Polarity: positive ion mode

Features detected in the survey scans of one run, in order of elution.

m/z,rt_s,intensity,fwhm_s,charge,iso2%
145.980,1057,1.7e1,4,-,-
939.808,1057,1.6e1,3,-,-
1168.721,1057,1.4e1,2,-,-
560.519,1057,5.6e1,10,-,-
658.613,1057,5.1e1,4,-,-
666.820,1057,2.5e1,8,-,-
1278.697,1057,2.5e1,6,-,-
669.590,1057,2.3e1,9,-,-
642.593,1058,4.2e1,4,-,-
469.102,1058,4.2e1,3,-,-
712.672,1058,2.2e1,4,-,-
420.889,1058,1.7e1,5,-,-
809.854,1058,5.4e1,11,-,-
678.684,1058,4.9e1,6,-,-
587.523,1058,2.9e1,6,-,-
227.957,1058,2.3e1,13,-,-
923.815,1058,1.7e1,6,-,-
1178.778,1059,6.6e1,4,-,-
628.586,1059,5.5e1,7,-,-
688.660,1059,4.6e1,6,-,-
1450.709,1059,4.3e1,4,-,-
1074.754,1059,3.8e1,6,-,-
658.626,1059,5.4e1,2,-,-
741.874,1059,5.4e1,11,-,-
621.613,1059,5.0e1,7,-,-
597.613,1059,4.9e1,6,-,-
938.752,1059,3.9e1,7,-,-
625.641,1059,3.9e1,4,-,-
401.938,1059,3.8e1,10,-,-
547.499,1059,3.4e1,8,-,-
1142.734,1059,3.4e1,7,-,-
1074.735,1059,3.4e1,8,-,-
1217.776,1059,2.8e1,9,-,-
854.792,1059,1.8e1,6,-,-
694.503,1059,1.3e1,4,-,-
1246.763,1060,6.6e1,9,-,-
1314.757,1060,5.0e1,9,-,-
870.778,1060,4.2e1,21,-,-
611.633,1060,3.6e1,6,-,-
1518.713,1060,2.9e1,5,-,-
689.685,1060,2.8e1,5,-,-
1414.685,1060,2.2e1,4,-,-
1008.780,1060,1.8e1,5,-,-
680.692,1060,5.1e1,11,-,-
651.653,1060,3.6e1,3,-,-
447.901,1060,2.7e1,5,-,-
482.462,1060,2.5e1,4,-,-
922.807,1060,2.5e1,3,-,-
990.788,1060,2.2e1,5,-,-
599.520,1060,2.0e1,4,-,-
600.550,1061,4.3e1,5,-,-
617.581,1061,4.2e1,5,-,-
673.879,1061,4.1e1,8,-,-
611.608,1061,3.9e1,5,-,-
413.265,1061,3.7e1,5,-,-
670.612,1061,3.7e1,3,-,-
716.685,1061,3.5e1,5,-,-
523.503,1061,3.4e1,13,-,-
1006.760,1061,2.9e1,8,-,-
573.496,1061,2.7e1,4,-,-
654.592,1061,2.5e1,4,-,-
1126.747,1061,1.8e1,3,-,-
604.863,1061,1.8e1,5,-,-
664.670,1061,6.4e1,9,-,-
537.914,1061,4.2e1,6,-,-
555.568,1061,3.5e1,4,-,-
492.452,1061,3.0e1,7,-,-
1450.730,1061,2.8e1,5,-,-
1149.817,1061,2.8e1,4,-,-
1285.769,1061,2.5e1,4,-,-
514.883,1061,2.0e1,5,-,-
1058.783,1061,1.9e1,8,-,-
593.575,1062,5.2e1,5,-,-
1013.833,1062,3.9e1,6,-,-
443.330,1062,2.9e1,5,-,-
294.940,1062,2.5e1,10,-,-
701.675,1062,2.4e1,5,-,-
553.560,1062,5.3e1,6,-,-
649.638,1062,4.6e1,7,-,-
877.848,1062,4.4e1,10,-,-
539.541,1062,4.3e1,2,-,-
446.892,1062,3.4e1,6,-,-
497.488,1062,3.3e1,6,-,-
703.875,1062,2.3e1,5,-,-
1179.761,1062,2.1e1,8,-,-
462.849,1062,1.9e1,4,-,-
503.443,1062,1.7e1,6,-,-
713.678,1062,1.4e1,3,-,-
510.491,1063,5.2e1,3,-,-
557.474,1063,2.0e1,5,-,-
754.718,1063,1.6e1,5,-,-
876.801,1063,1.5e1,4,-,-
355.290,1063,1.4e1,6,-,-
588.544,1063,6.0e1,4,-,-
605.568,1063,6.0e1,7,-,-
666.663,1063,5.6e1,5,-,-
496.481,1063,5.2e1,12,-,-
673.893,1063,5.0e1,4,-,-
685.445,1063,4.6e1,6,-,-
642.589,1063,4.5e1,6,1,-
537.902,1063,4.1e1,5,-,-
537.512,1063,3.8e1,9,-,-
401.945,1063,3.6e1,6,-,-
589.555,1063,3.4e1,4,-,-
704.701,1063,3.3e1,5,-,-
533.483,1063,2.9e1,6,-,-
786.811,1063,2.8e1,5,-,-
687.659,1063,2.4e1,6,-,-
613.536,1063,2.4e1,9,-,-
672.851,1063,1.9e1,5,-,-
854.824,1063,1.6e1,4,-,-
512.516,1064,4.2e1,8,-,-
647.627,1064,4.2e1,8,-,-
583.597,1064,4.1e1,5,-,-
631.598,1064,3.9e1,2,-,-
484.480,1064,3.3e1,7,-,-
652.667,1064,5.7e1,10,-,-
508.482,1064,4.6e1,11,-,-
551.537,1064,4.3e1,4,-,-
549.520,1064,3.7e1,7,-,-
487.363,1064,2.3e1,4,-,-
478.435,1064,2.2e1,3,-,-
560.512,1065,5.7e1,5,-,-
688.675,1065,5.3e1,11,-,-
595.590,1065,5.1e1,5,-,-
614.564,1065,4.7e1,7,-,-
656.619,1065,4.2e1,4,-,-
509.478,1065,2.9e1,6,-,-
682.605,1065,2.6e1,8,-,-
1414.651,1065,1.8e1,3,-,-
567.567,1065,5.8e1,6,-,-
678.678,1065,5.5e1,7,-,-
510.503,1065,5.4e1,8,-,-
619.590,1065,4.5e1,5,-,-
651.665,1065,3.8e1,3,-,-
708.706,1065,3.0e1,6,-,-
105.956,1065,2.9e1,3,-,-
609.457,1065,2.0e1,3,-,-
726.684,1065,1.9e1,4,-,-
393.294,1065,1.5e1,3,-,-
651.867,1065,1.4e1,4,-,-
607.586,1066,6.4e1,5,-,-
506.464,1066,4.1e1,9,-,-
406.332,1066,3.9e1,8,-,-
558.503,1066,3.7e1,3,-,-
556.581,1066,3.4e1,9,-,-
174.939,1066,1.5e1,4,-,-
588.551,1066,6.8e1,9,-,-
115.089,1066,6.2e1,4,-,-
692.689,1066,4.8e1,6,-,-
716.703,1066,3.7e1,3,-,-
504.448,1066,3.2e1,5,-,-
561.503,1066,3.1e1,3,-,-
431.907,1066,2.6e1,4,-,-
505.442,1066,2.1e1,4,-,-
593.583,1067,6.7e1,13,-,-
600.537,1068,4.2e1,3,-,-
639.644,1068,3.5e1,7,-,-
464.418,1068,2.3e1,6,-,-
527.848,1069,6.3e1,2,-,-
103.508,1069,5.8e1,2,-,-
117.959,1069,5.5e1,3,-,-
107.961,1069,5.4e1,2,-,-
392.811,1069,4.4e1,2,-,-
669.638,1069,2.8e1,6,-,-
641.660,1069,2.3e1,3,-,-
109.520,1069,2.2e1,3,-,-
566.717,1070,4.5e1,4,-,-
163.990,1070,4.1e1,4,-,-
439.792,1070,3.9e1,2,-,-
165.985,1070,6.2e1,5,-,-
114.970,1071,6.2e1,4,-,-
425.793,1071,3.1e1,5,-,-
159.969,1071,6.7e1,4,-,-
156.969,1071,6.1e1,11,-,-
403.792,1071,1.5e1,3,-,-
328.891,1072,5.2e1,3,-,-
276.896,1072,3.0e1,3,-,-
138.996,1072,2.8e1,5,-,-
148.471,1072,1.2e1,3,-,-
325.826,1072,1.6e1,4,-,-
110.519,1073,5.4e1,15,-,-
277.866,1073,6.3e1,5,-,-
293.862,1073,5.7e1,5,-,-
213.890,1073,4.9e1,4,-,-
122.963,1073,1.5e1,8,-,-
294.858,1074,6.4e1,4,-,-
112.959,1074,6.6e1,9,-,-
320.871,1074,3.8e1,4,-,-
248.862,1074,3.0e1,4,-,-
103.959,1074,1.8e1,4,-,-
380.788,1074,1.7e1,4,-,-
114.966,1075,6.5e1,5,-,-
273.893,1075,3.4e1,4,-,-
375.797,1075,2.4e1,9,-,-
139.963,1075,7.0e1,5,-,-
171.995,1075,6.8e1,9,-,-
140.959,1075,3.8e1,3,-,-
109.021,1075,3.0e1,10,-,-
153.987,1075,2.6e1,5,-,-
492.742,1075,2.6e1,5,-,-
143.960,1076,5.2e1,8,-,-
263.871,1076,4.8e1,5,-,-
145.936,1076,4.5e1,6,-,-
257.885,1076,2.2e1,5,-,-
677.600,1076,1.2e1,4,-,-
171.992,1076,6.0e1,11,-,-
276.890,1076,3.1e1,6,-,-
105.956,1076,2.0e1,4,-,-
127.965,1077,2.2e1,4,-,-
236.946,1078,3.2e1,10,-,-
114.969,1078,7.0e1,4,-,-
169.979,1078,5.9e1,7,-,-
249.387,1078,2.5e1,6,-,-
125.468,1078,2.2e1,5,-,-
206.431,1078,2.1e1,5,-,-
607.654,1078,1.8e1,4,-,-
652.643,1078,1.8e1,4,-,-
148.972,1078,1.5e1,5,-,-
338.848,1079,6.0e1,9,-,-
223.914,1079,3.9e1,3,-,-
117.935,1079,2.7e1,4,-,-
225.891,1079,2.0e1,6,-,-
491.723,1079,1.3e1,5,-,-
310.851,1079,6.6e1,5,-,-
455.766,1079,4.2e1,6,-,-
531.746,1079,3.0e1,4,-,-
307.856,1079,2.7e1,4,-,-
127.456,1079,1.8e1,6,-,-
480.724,1079,1.7e1,6,-,-
385.827,1080,6.3e1,4,-,-
305.872,1080,5.2e1,10,-,-
415.745,1080,3.2e1,5,-,-
453.777,1080,2.9e1,4,-,-
406.786,1080,1.9e1,4,-,-
452.769,1080,1.2e1,5,-,-
293.846,1080,6.6e1,12,-,-
263.866,1080,3.5e1,7,-,-
133.973,1080,2.4e1,5,-,-
308.856,1080,1.8e1,4,-,-
185.960,1081,6.9e1,5,-,-
134.476,1081,2.1e1,5,-,-
191.925,1081,1.9e1,4,-,-
187.964,1081,1.7e1,5,-,-
165.447,1081,6.2e1,9,-,-
363.804,1081,3.3e1,6,-,-
140.954,1081,3.0e1,4,-,-
133.970,1081,2.7e1,9,-,-
111.520,1081,1.7e1,9,-,-
403.806,1081,1.7e1,3,-,-
456.783,1081,1.5e1,6,-,-
423.796,1081,1.4e1,5,-,-
482.727,1081,1.3e1,3,-,-
408.779,1082,3.6e1,4,-,-
577.661,1082,1.9e1,5,-,-
200.999,1082,1.9e1,6,-,-
453.766,1082,3.0e1,7,-,-
416.755,1082,2.3e1,4,-,-
174.452,1082,1.7e1,5,-,-
115.964,1083,5.1e1,9,-,-
410.779,1083,3.6e1,5,-,-
332.876,1083,2.0e1,6,-,-
185.916,1083,1.3e1,3,-,-
124.959,1083,1.5e1,3,-,-
213.894,1083,1.3e1,5,-,-
276.895,1084,2.4e1,6,-,-
605.665,1084,1.4e1,4,-,-
414.746,1084,5.9e1,12,-,-
143.959,1084,5.2e1,9,-,-
125.469,1084,1.8e1,8,-,-
153.942,1084,1.7e1,9,-,-
532.666,1084,1.4e1,5,-,-
117.935,1085,2.3e1,5,-,-
310.848,1085,5.8e1,6,1,-
308.866,1085,1.7e1,3,-,-
276.901,1086,2.4e1,4,-,-
146.983,1086,1.5e1,3,-,-
185.963,1087,2.3e1,4,-,-
335.874,1087,1.4e1,5,-,-
528.714,1087,1.3e1,4,-,-
144.991,1087,1.4e1,2,-,-
139.965,1088,6.9e1,4,-,-
142.962,1088,6.7e1,11,-,-
338.840,1088,4.8e1,6,-,-
408.794,1088,3.2e1,6,-,-
225.896,1088,1.4e1,4,-,-
310.853,1089,5.9e1,8,-,-
363.791,1089,3.3e1,3,-,-
195.928,1089,1.3e1,5,-,-
115.969,1090,4.3e1,5,-,-
210.922,1091,2.7e1,8,-,-
263.859,1092,2.9e1,3,-,-
186.956,1092,6.4e1,16,-,-
363.784,1093,2.6e1,7,-,-
230.892,1093,1.6e1,6,-,-
154.985,1094,5.3e1,6,-,-
338.851,1094,4.2e1,4,-,-
139.963,1095,5.2e1,3,-,-
246.867,1095,6.1e1,6,-,-
156.971,1095,1.7e1,4,-,-
415.758,1095,1.4e1,5,-,-
135.944,1096,1.5e1,5,-,-
263.866,1096,3.3e1,7,-,-
287.887,1096,3.1e1,7,-,-
118.943,1096,2.4e1,5,-,-
153.948,1096,1.5e1,4,-,-
125.968,1097,1.3e1,5,-,-
112.956,1099,2.0e1,4,-,-
143.960,1099,3.8e1,11,-,-
114.073,1099,1.2e1,7,-,-
275.888,1100,2.3e1,5,-,-
118.941,1100,3.1e1,4,-,-
131.967,1101,1.4e1,4,-,-
182.981,1102,5.3e1,3,-,-
241.882,1103,2.1e1,6,-,-
263.868,1104,2.7e1,5,-,-
126.964,1104,1.3e1,6,-,-
135.947,1106,2.6e1,13,-,-
246.867,1107,4.2e1,10,-,-
115.965,1107,1.9e1,4,-,-
114.966,1107,2.6e1,4,-,-
159.969,1108,3.7e1,18,-,-
111.971,1108,1.8e1,5,-,-
128.952,1109,6.2e1,20,-,-
100.936,1109,1.2e1,9,-,-
145.930,1110,4.0e1,3,-,-
156.971,1110,1.5e1,5,-,-
143.959,1111,4.3e1,10,-,-
186.961,1111,4.2e1,5,-,-
145.935,1111,4.0e1,4,-,-
107.950,1112,2.0e1,8,-,-
186.956,1112,4.0e1,8,-,-
246.858,1113,1.8e1,3,-,-
100.929,1115,1.4e1,8,-,-
100.935,1116,1.5e1,8,-,-
193.924,1116,3.1e1,7,-,-
107.951,1117,2.6e1,4,-,-
262.867,1117,1.3e1,5,-,-
118.941,1118,4.8e1,4,-,-
156.967,1118,1.7e1,5,-,-
118.945,1118,5.4e1,9,-,-
263.863,1118,1.8e1,4,-,-
182.983,1118,1.7e1,4,-,-
139.968,1121,2.7e1,5,-,-
414.740,1122,1.3e1,4,-,-
143.962,1122,4.2e1,8,-,-
193.921,1123,2.4e1,8,-,-
258.888,1123,3.0e1,3,-,-
193.916,1124,1.7e1,4,-,-
338.835,1124,1.2e1,4,-,-
142.962,1126,2.5e1,16,-,-
128.949,1127,4.4e1,6,-,-
163.944,1127,2.3e1,12,-,-
139.964,1128,2.9e1,8,-,-
135.945,1129,3.1e1,5,-,-
143.959,1129,3.8e1,3,-,-
128.953,1132,5.4e1,18,-,-
135.943,1132,4.1e1,6,-,-
143.961,1133,3.6e1,15,-,-
145.936,1134,4.2e1,7,-,-
107.953,1134,2.8e1,12,-,-
262.860,1134,1.3e1,5,-,-
135.948,1135,4.8e1,5,-,-
118.944,1136,6.5e1,44,-,-
145.931,1137,3.9e1,4,-,-
182.963,1137,1.5e1,4,-,-
135.946,1138,4.5e1,8,-,-
100.933,1141,1.7e1,17,-,-
117.936,1142,5.0e1,51,-,-
159.962,1143,2.0e1,5,-,-
107.952,1144,2.2e1,8,-,-
184.982,1145,1.4e1,5,-,-
142.965,1146,1.9e1,6,-,-
163.943,1147,2.2e1,7,-,-
114.964,1147,1.5e1,4,-,-
135.945,1148,4.6e1,22,-,-
146.939,1150,2.2e1,7,-,-
186.957,1151,3.7e1,25,-,-
128.951,1152,4.4e1,5,-,-
107.953,1153,2.3e1,5,-,-
143.960,1155,3.9e1,20,-,-
128.953,1155,3.9e1,8,-,-
146.940,1155,2.1e1,5,-,-
408.805,1155,1.7e1,6,-,-
159.968,1155,1.3e1,8,-,-
107.954,1159,2.5e1,6,-,-
262.864,1159,1.5e1,5,-,-
145.932,1160,5.5e1,12,-,-
142.966,1160,1.6e1,4,-,-
114.964,1160,1.2e1,10,-,-
163.944,1160,3.0e1,3,-,-
145.929,1163,4.4e1,4,-,-
118.942,1163,4.1e1,4,-,-
